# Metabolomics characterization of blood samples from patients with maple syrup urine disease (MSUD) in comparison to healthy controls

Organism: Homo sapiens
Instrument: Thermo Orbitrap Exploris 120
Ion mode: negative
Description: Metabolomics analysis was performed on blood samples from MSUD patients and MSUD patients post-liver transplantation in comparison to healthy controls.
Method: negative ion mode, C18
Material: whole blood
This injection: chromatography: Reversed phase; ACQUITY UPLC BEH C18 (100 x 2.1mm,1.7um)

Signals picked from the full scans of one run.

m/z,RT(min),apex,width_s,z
103.0390,1.23,6.7e5,19,-
164.9563,1.23,2.0e6,38,-
115.0198,1.23,3.5e5,8,-
104.9528,1.24,1.7e6,5,-
174.0013,1.24,8.9e5,8,-
118.9297,1.24,1.1e6,16,-
148.9792,1.25,1.6e6,14,-
187.0413,1.26,1.2e6,9,-
171.9462,1.26,9.5e5,10,-
243.9679,1.26,6.3e5,7,-
186.0449,1.26,2.9e5,9,-
218.0666,1.26,2.8e5,6,-
180.9303,1.27,4.5e5,13,-
132.0293,1.28,1.5e6,6,-
90.9873,1.29,4.2e5,2,-
132.0293,1.29,1.7e6,3,-
89.0389,1.29,9.1e5,1,-
199.0719,1.29,3.3e5,7,-
108.9009,1.30,2.8e6,6,-
104.0342,1.30,8.8e5,35,-
131.0453,1.31,1.5e6,28,-
90.9862,1.31,5.5e5,2,-
200.0559,1.31,4.6e5,5,-
132.9453,1.32,2.3e6,17,-
255.8220,1.32,2.9e5,3,-
130.0864,1.33,3.4e6,8,-
159.8592,1.33,3.4e5,3,-
201.8015,1.33,3.7e5,3,-
132.0293,1.34,1.7e6,14,-
400.9613,1.34,4.0e5,5,-
393.0194,1.34,3.2e5,4,-
187.1082,1.35,3.6e6,3,1
335.0608,1.35,3.0e6,3,1
211.0008,1.35,3.0e6,2,1
341.0058,1.35,2.1e6,3,1
364.1182,1.35,1.7e6,2,1
359.1570,1.35,1.5e6,2,-
263.0706,1.35,1.4e6,2,-
557.1351,1.35,1.2e6,2,1
201.0875,1.35,1.2e6,2,-
201.1239,1.35,1.1e6,2,-
628.0700,1.35,1.1e6,2,1
571.1301,1.35,9.8e5,2,-
404.0140,1.35,9.5e5,2,-
259.1297,1.35,9.3e5,2,-
318.0609,1.35,7.6e5,3,-
382.9904,1.35,7.4e5,5,-
331.1621,1.35,7.1e5,2,-
373.1725,1.35,6.8e5,7,-
274.1409,1.35,6.3e5,2,-
125.0346,1.35,6.3e5,3,-
630.1307,1.35,6.2e5,2,-
615.0942,1.35,5.7e5,2,-
379.0867,1.35,5.6e5,4,-
161.0447,1.35,5.5e5,6,-
92.0243,1.35,5.1e5,3,-
317.0986,1.35,4.9e5,2,-
301.1516,1.35,4.9e5,2,-
330.0689,1.35,4.9e5,3,-
633.1303,1.35,4.8e5,2,-
667.0912,1.35,4.7e5,3,-
357.1051,1.35,4.5e5,3,-
263.0438,1.35,4.4e5,3,-
288.1565,1.35,4.3e5,3,-
319.1077,1.35,4.3e5,2,-
135.8938,1.35,4.2e5,5,-
244.1299,1.35,4.2e5,2,-
420.0090,1.35,4.1e5,3,-
573.1075,1.35,4.0e5,2,-
380.0610,1.35,4.0e5,2,-
391.9381,1.35,4.0e5,4,-
316.1514,1.35,3.9e5,3,-
349.1185,1.35,3.9e5,2,-
386.1003,1.35,3.7e5,2,-
360.1409,1.35,3.7e5,3,-
223.0851,1.35,3.7e5,2,-
285.0525,1.35,3.6e5,2,-
627.0851,1.35,3.5e5,2,-
466.0140,1.35,3.4e5,2,-
245.0599,1.35,3.3e5,3,-
631.0679,1.35,3.2e5,2,-
444.0322,1.35,3.2e5,3,-
444.2092,1.35,3.1e5,2,-
160.0607,1.35,3.1e5,2,-
376.0661,1.35,2.9e5,2,-
381.1394,1.35,2.8e5,3,-
173.0448,1.35,2.8e5,3,-
282.0842,1.36,3.7e6,2,1
134.8937,1.36,3.3e6,6,-
387.0323,1.36,2.2e6,3,1
268.0703,1.36,1.8e6,3,-
535.1534,1.36,1.7e6,2,1
133.0133,1.36,1.5e6,8,-
651.0963,1.36,1.1e6,2,1
384.0322,1.36,9.9e5,3,-
332.1461,1.36,8.3e5,3,-
351.0345,1.36,7.6e5,3,-
237.0878,1.36,7.1e5,3,-
302.1354,1.36,7.0e5,3,-
288.1200,1.36,6.8e5,2,-
142.0501,1.36,6.4e5,3,-
403.0066,1.36,5.8e5,3,-
278.1143,1.36,5.5e5,2,-
384.9874,1.36,5.0e5,3,-
593.1126,1.36,5.0e5,2,-
398.9641,1.36,4.4e5,6,-
444.9908,1.36,4.3e5,4,-
417.1623,1.36,3.9e5,2,-
320.0509,1.36,3.8e5,3,-
388.1835,1.36,3.7e5,2,-
614.1357,1.36,3.6e5,2,-
304.1513,1.36,3.4e5,2,-
548.1025,1.36,3.3e5,2,-
408.1518,1.36,3.2e5,2,-
315.1671,1.36,3.1e5,2,-
482.0087,1.36,3.0e5,3,-
150.0413,1.36,3.0e5,2,-
136.8907,1.37,1.2e6,5,-
302.0660,1.37,3.1e5,3,-
408.9928,1.37,2.9e5,3,-
80.9738,1.37,3.4e6,5,-
460.9647,1.37,3.0e5,5,-
427.9145,1.37,2.8e5,3,-
153.8677,1.38,9.8e5,7,-
96.9866,1.38,6.1e5,5,-
155.8647,1.38,6.0e5,10,-
251.0784,1.39,7.9e5,3,-
96.9855,1.39,5.3e5,4,-
462.0663,1.39,2.1e6,4,1
89.0380,1.39,5.7e5,2,-
484.0481,1.39,4.7e5,5,-
197.8074,1.40,2.9e6,7,-
195.8103,1.40,2.3e6,15,-
199.8044,1.40,1.4e6,8,-
132.8669,1.40,4.9e5,20,-
104.9528,1.42,1.4e6,3,-
293.0546,1.42,1.1e6,4,1
115.0390,1.42,4.2e5,7,-
128.8912,1.42,2.8e5,14,-
128.0343,1.42,1.6e6,10,-
257.0777,1.42,4.7e5,4,-
215.8680,1.42,4.3e5,18,-
251.1036,1.42,4.0e5,3,-
108.9009,1.43,2.5e6,4,-
152.8828,1.43,4.8e5,19,-
158.8459,1.43,4.1e5,23,-
130.8883,1.43,2.9e5,11,-
131.0340,1.44,1.9e6,2,-
158.9777,1.44,1.1e6,5,-
209.8333,1.44,3.7e5,14,-
89.0390,1.45,8.5e5,4,-
89.0395,1.46,7.2e5,1,-
89.0082,1.47,8.6e5,1,-
89.0201,1.47,3.6e5,3,-
108.9009,1.47,2.3e6,1,-
90.0267,1.47,1.8e6,8,-
104.9528,1.47,1.6e6,3,-
205.8392,1.47,1.0e6,16,-
174.0013,1.47,4.8e5,12,-
89.0072,1.48,7.0e5,2,-
128.9586,1.49,1.3e6,16,-
89.0386,1.49,8.8e5,2,-
207.8363,1.49,1.1e6,15,-
108.9009,1.50,2.2e6,2,-
104.9528,1.50,1.5e6,6,-
187.0413,1.51,1.0e6,15,-
89.0201,1.51,3.4e5,3,-
89.0078,1.51,8.8e5,2,-
158.9777,1.52,1.4e6,5,-
89.0384,1.53,8.8e5,2,-
90.0267,1.53,2.1e6,2,-
186.0449,1.53,3.3e5,15,-
628.0552,1.53,3.2e5,24,-
108.9009,1.54,1.9e6,7,-
89.0395,1.54,8.1e5,2,-
243.9679,1.54,6.3e5,13,-
257.8190,1.54,4.3e5,15,-
255.8220,1.54,4.3e5,14,-
96.9869,1.54,3.6e5,2,-
163.8393,1.54,3.3e5,22,-
130.0864,1.54,2.5e6,2,-
213.8888,1.54,9.0e5,15,-
201.0375,1.55,1.1e6,15,-
89.0077,1.55,9.0e5,3,-
162.9562,1.55,7.6e5,22,-
157.8621,1.55,7.4e5,19,-
158.9777,1.55,1.5e6,1,-
134.8641,1.56,3.3e5,30,-
157.0110,1.56,2.1e6,28,-
146.9696,1.56,4.0e5,15,-
215.8859,1.57,5.9e5,15,-
182.9465,1.57,3.1e5,14,-
89.0386,1.57,9.6e5,2,-
80.9738,1.57,2.4e6,4,-
146.9822,1.59,3.9e6,27,1
168.8355,1.59,3.0e5,11,-
164.8353,1.59,1.5e6,23,-
171.9462,1.60,1.0e6,27,-
192.9754,1.60,3.8e5,14,-
172.9850,1.60,3.6e5,26,-
